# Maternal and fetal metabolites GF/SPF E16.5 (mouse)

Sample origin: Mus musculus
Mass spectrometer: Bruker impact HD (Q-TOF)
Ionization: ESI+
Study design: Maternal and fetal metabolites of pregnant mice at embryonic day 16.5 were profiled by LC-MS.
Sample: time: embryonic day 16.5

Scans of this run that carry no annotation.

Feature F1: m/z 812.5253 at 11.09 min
86.0967;5%
120.9660;6%
125.0009;3%
146.9795;12%
164.0068;18%
184.0726;100%
185.0765;8%
186.0808;3%
441.2322;2%
603.5320;5%
606.5381;2%
624.5100;2%
625.5173;5%
626.5202;3%
627.5339;9%
649.5212;4%
650.5205;6%
671.5009;18%
672.4982;10%
673.5006;3%
674.5086;3%
675.5319;4%
750.5195;8%
752.5203;3%
756.5516;3%
769.4716;13%
770.4784;6%
771.4845;4%
808.4914;4%
808.5816;15%
809.4946;4%
809.5870;12%
810.4717;4%
810.5976;29%
812.5234;88%

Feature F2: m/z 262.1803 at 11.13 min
117.0603;6%
132.0931;6%
174.0697;6%
174.1029;8%
185.1052;7%
189.0947;11%
195.0141;6%
199.1453;7%
256.8954;7%
262.1807;100%

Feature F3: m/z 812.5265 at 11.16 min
121.1018;3%
125.0019;5%
133.1000;3%
135.1133;4%
146.9818;2%
161.1005;2%
163.1537;2%
164.0108;7%
184.0725;100%
185.0765;4%
265.2547;3%
330.2798;5%
390.3081;3%
603.5452;3%
604.5458;3%
625.5235;3%
626.5182;3%
627.5348;9%
628.5390;6%
649.5159;9%
650.5258;3%
671.5049;20%
672.5014;8%
675.5349;27%
676.5387;15%
749.4982;2%
751.5253;3%
752.5292;3%
769.4735;12%
770.4761;5%
808.4928;4%
808.5834;17%
809.5869;16%
810.5089;4%
810.5953;41%
812.5199;49%

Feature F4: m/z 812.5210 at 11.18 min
91.0488;3%
120.9664;2%
125.0014;6%
146.9826;14%
164.0073;7%
184.0727;100%
185.0749;5%
199.1094;3%
201.1693;4%
208.0017;3%
341.3049;6%
389.3066;5%
441.2394;3%
577.5312;2%
604.5339;3%
607.0790;2%
625.5157;4%
627.4888;3%
627.5327;22%
628.5320;5%
649.5081;4%
671.4980;18%
672.5079;12%
675.5344;21%
676.5374;6%
689.5040;3%
749.5092;3%
750.5092;3%
752.5040;4%
769.4684;8%
770.4827;4%
808.5802;9%
809.5868;14%
810.4820;8%
810.5933;27%
812.5218;41%

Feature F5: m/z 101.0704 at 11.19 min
76.9334;5%
89.0015;4%
91.9610;4%
98.0027;4%
101.0708;100%

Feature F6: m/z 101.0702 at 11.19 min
98.0074;6%
101.0699;100%

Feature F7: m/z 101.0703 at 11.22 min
93.0559;5%
98.0142;10%
101.0706;100%

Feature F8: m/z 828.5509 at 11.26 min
81.0719;4%
119.0863;11%
146.9809;26%
148.0915;4%
150.9805;4%
161.1432;4%
164.9925;6%
184.0739;61%
187.0103;4%
189.0069;4%
207.8864;5%
239.2396;6%
305.9784;7%
378.1679;4%
441.2304;4%
478.3668;5%
513.2440;6%
605.4116;4%
623.4993;8%
624.5159;4%
643.5510;4%
645.4875;45%
646.4875;20%
647.5067;17%
648.5090;5%
681.3981;4%
730.5507;4%
757.5590;7%
769.3510;4%
769.4807;35%
770.4866;20%
771.4925;6%
771.6469;4%
824.5420;4%
825.5901;8%
828.5541;100%

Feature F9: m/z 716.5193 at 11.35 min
87.0431;3%
95.0868;3%
139.1141;2%
149.1160;3%
163.1460;2%
184.0726;67%
185.0744;3%
201.0736;2%
203.1298;2%
233.1761;2%
237.2182;7%
265.2566;4%
266.2557;3%
327.1895;2%
339.2885;5%
415.1984;2%
451.1335;3%
462.2939;2%
475.2884;2%
575.5015;100%
576.3835;3%
576.5070;43%
577.0693;2%
577.5172;21%
577.5626;4%
578.5112;2%
579.5441;2%
598.5524;2%
602.4413;3%
701.3663;2%
713.4749;5%
714.4144;4%
714.4807;5%
714.9263;3%
716.5287;53%

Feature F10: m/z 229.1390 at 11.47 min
91.9764;10%
117.9596;7%
118.9699;13%
130.0838;8%
147.9559;9%
148.0849;7%
163.8161;7%
163.9666;9%
191.9855;6%
202.1302;7%
213.1138;9%
229.1394;100%

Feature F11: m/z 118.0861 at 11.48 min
94.9429;8%
118.0858;100%

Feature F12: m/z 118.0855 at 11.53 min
98.9666;6%
100.0739;9%
118.0865;100%

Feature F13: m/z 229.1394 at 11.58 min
95.0860;16%
104.9503;14%
128.9593;14%
130.0846;8%
142.0699;18%
142.1088;7%
145.9543;8%
148.0849;32%
149.0716;12%
164.9664;31%
181.9696;32%
186.9787;28%
204.9938;12%
211.1271;15%
229.1411;100%

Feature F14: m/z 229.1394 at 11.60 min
79.0548;8%
129.9706;7%
130.0859;6%
153.0936;8%
154.1129;10%
186.9776;4%
196.1009;7%
212.1020;6%
229.1388;100%

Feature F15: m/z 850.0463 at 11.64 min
184.0733;8%
299.9310;2%
431.9481;3%
543.9547;4%
552.0085;2%
563.9611;3%
583.9846;2%
655.9810;3%
675.9854;7%
808.0010;100%
808.9997;14%
810.0171;4%
850.0439;34%

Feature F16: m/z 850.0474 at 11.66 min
146.9816;4%
184.0724;7%
245.9378;5%
276.6922;3%
299.9611;3%
319.9361;4%
325.0015;2%
325.9679;3%
327.9664;2%
328.9652;2%
359.9444;3%
452.9344;3%
543.9554;2%
563.9705;6%
564.9509;2%
621.4972;2%
655.9787;3%
675.9719;9%
677.0014;3%
728.5153;7%
729.5664;2%
760.8452;2%
795.5020;3%
808.0010;100%
809.0142;13%
809.9924;3%
811.5286;2%
846.4059;3%
847.5590;3%
850.0405;41%

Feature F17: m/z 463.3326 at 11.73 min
80.9492;3%
121.0980;2%
132.0717;3%
174.9992;2%
196.0739;5%
206.0578;4%
214.8410;2%
223.0593;4%
223.0847;14%
225.0626;2%
226.0866;4%
236.0922;2%
237.0512;2%
239.0592;3%
239.0826;12%
243.0031;2%
247.1110;3%
251.0814;88%
252.0827;9%
261.0831;2%
262.0858;2%
294.1379;5%
322.1575;4%
323.1676;2%
342.1828;2%
348.2154;2%
349.2048;5%
350.1979;28%
351.2104;26%
352.2089;3%
363.2134;3%
364.2072;2%
418.7470;2%
445.3174;4%
461.2396;4%
463.3309;100%

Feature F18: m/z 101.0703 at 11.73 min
97.0065;3%
98.0035;4%
101.0710;100%

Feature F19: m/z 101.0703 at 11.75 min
82.0651;5%
101.0698;100%

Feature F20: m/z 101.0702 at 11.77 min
89.0003;9%
101.0712;100%

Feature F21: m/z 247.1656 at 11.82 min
120.0509;7%
121.0788;8%
124.0868;100%
135.9694;5%
148.0867;11%
172.1300;5%
187.1431;5%
188.9881;6%
191.1461;6%
191.2032;6%
204.9776;4%
205.0636;7%
206.1350;4%
247.1649;33%

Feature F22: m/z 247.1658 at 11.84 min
120.9713;5%
124.0880;100%
125.0869;12%
126.0197;5%
135.9752;6%
166.1185;9%
189.0906;6%
190.1195;6%
190.1451;6%
206.1361;16%
247.1693;30%

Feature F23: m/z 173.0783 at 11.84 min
86.0573;7%
117.9770;6%
130.0615;6%
130.1574;11%
136.0760;8%
151.9420;4%
173.0786;100%

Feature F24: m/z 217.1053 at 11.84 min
92.9046;5%
122.1122;9%
128.9604;7%
133.9313;6%
137.0346;10%
137.9232;6%
153.9292;12%
171.9457;6%
174.9558;8%
192.9678;6%
217.1044;100%

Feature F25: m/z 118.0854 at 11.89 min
116.9704;24%
117.0716;10%
117.0890;9%
117.9628;20%
118.0849;100%

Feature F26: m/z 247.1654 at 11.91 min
124.0864;100%
125.0910;12%
148.0918;13%
165.1160;9%
182.9764;7%
196.8744;8%
206.1363;8%
207.0892;8%
229.1224;6%
247.1679;61%

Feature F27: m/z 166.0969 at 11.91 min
95.0592;9%
123.0916;7%
124.0879;20%
125.0647;10%
125.0807;22%
148.0854;9%
166.0950;100%

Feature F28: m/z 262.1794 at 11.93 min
97.0743;11%
133.0674;9%
164.1040;7%
175.1158;6%
176.0344;7%
179.1058;5%
191.1142;6%
192.8703;6%
194.0062;8%
218.1539;8%
223.0620;5%
223.9657;6%
245.1499;6%
262.1809;100%

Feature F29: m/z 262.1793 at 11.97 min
144.0968;10%
147.0742;13%
161.0933;12%
167.1023;12%
177.0973;5%
189.0930;9%
193.0205;8%
193.9991;5%
207.1283;9%
221.0924;8%
232.1421;8%
245.1631;10%
262.1764;100%

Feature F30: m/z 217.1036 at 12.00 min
112.0750;7%
133.9314;4%
151.9426;15%
217.1040;100%

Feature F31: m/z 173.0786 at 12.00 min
113.0707;7%
133.0740;6%
155.1105;6%
173.0776;100%

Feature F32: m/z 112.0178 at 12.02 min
79.9954;10%
88.0050;20%
89.0013;14%
97.0098;100%
98.0095;23%
100.0148;54%
101.0262;13%
106.0128;48%
107.0128;43%
109.0181;82%

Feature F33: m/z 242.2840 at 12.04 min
208.8765;11%
242.2836;100%

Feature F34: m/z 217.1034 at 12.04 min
84.0543;6%
88.0437;8%
133.9310;20%
136.0849;9%
149.0119;8%
151.9410;6%
152.9377;5%
153.9357;6%
174.9599;15%
188.1448;8%
215.1244;8%
217.1031;100%

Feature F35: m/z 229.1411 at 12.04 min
80.9460;8%
90.9780;6%
129.9619;6%
129.9783;6%
130.0830;4%
148.0882;6%
149.0814;5%
154.0557;7%
157.0876;4%
163.9713;13%
168.0725;6%
169.0907;6%
229.1403;100%

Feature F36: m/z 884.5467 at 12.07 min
120.9673;6%
121.0995;5%
123.1189;5%
129.0696;7%
133.0991;6%
135.1162;4%
143.0879;7%
146.9843;11%
157.1004;4%
161.1301;5%
175.0932;7%
176.1343;4%
184.0695;11%
187.1601;5%
203.1819;17%
228.9937;5%
233.1696;4%
305.9855;6%
386.2795;5%
398.2702;10%
399.2824;5%
420.3518;5%
433.3118;5%
624.5330;4%
698.5267;5%
699.5334;100%
700.5434;50%
701.5357;24%
702.5446;5%
754.5411;11%
755.5284;9%
783.2387;5%
794.4543;5%
869.4277;5%
882.5118;8%
884.5510;51%

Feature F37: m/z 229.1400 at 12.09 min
118.9705;11%
120.8996;8%
121.0764;11%
135.9498;9%
137.9798;15%
145.9512;16%
147.9466;8%
148.0861;23%
169.1982;14%
169.9870;8%
186.0933;5%
186.9865;19%
187.9855;7%
211.1253;14%
212.0353;9%
229.1429;100%

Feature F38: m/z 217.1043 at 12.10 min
146.1018;10%
153.9349;7%
158.0787;8%
159.1024;3%
169.9533;6%
215.0926;6%
217.1021;100%

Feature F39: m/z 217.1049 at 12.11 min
80.9484;4%
92.9035;7%
133.9290;16%
135.9270;9%
151.9388;5%
173.1083;5%
174.9555;10%
185.0691;6%
192.1383;6%
217.1057;100%

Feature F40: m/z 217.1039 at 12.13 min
90.9789;4%
113.0929;5%
146.9950;8%
151.9393;4%
153.9362;3%
155.9348;6%
169.9482;6%
174.9550;5%
175.0954;5%
175.1264;3%
199.1260;6%
200.1172;7%
217.1049;100%
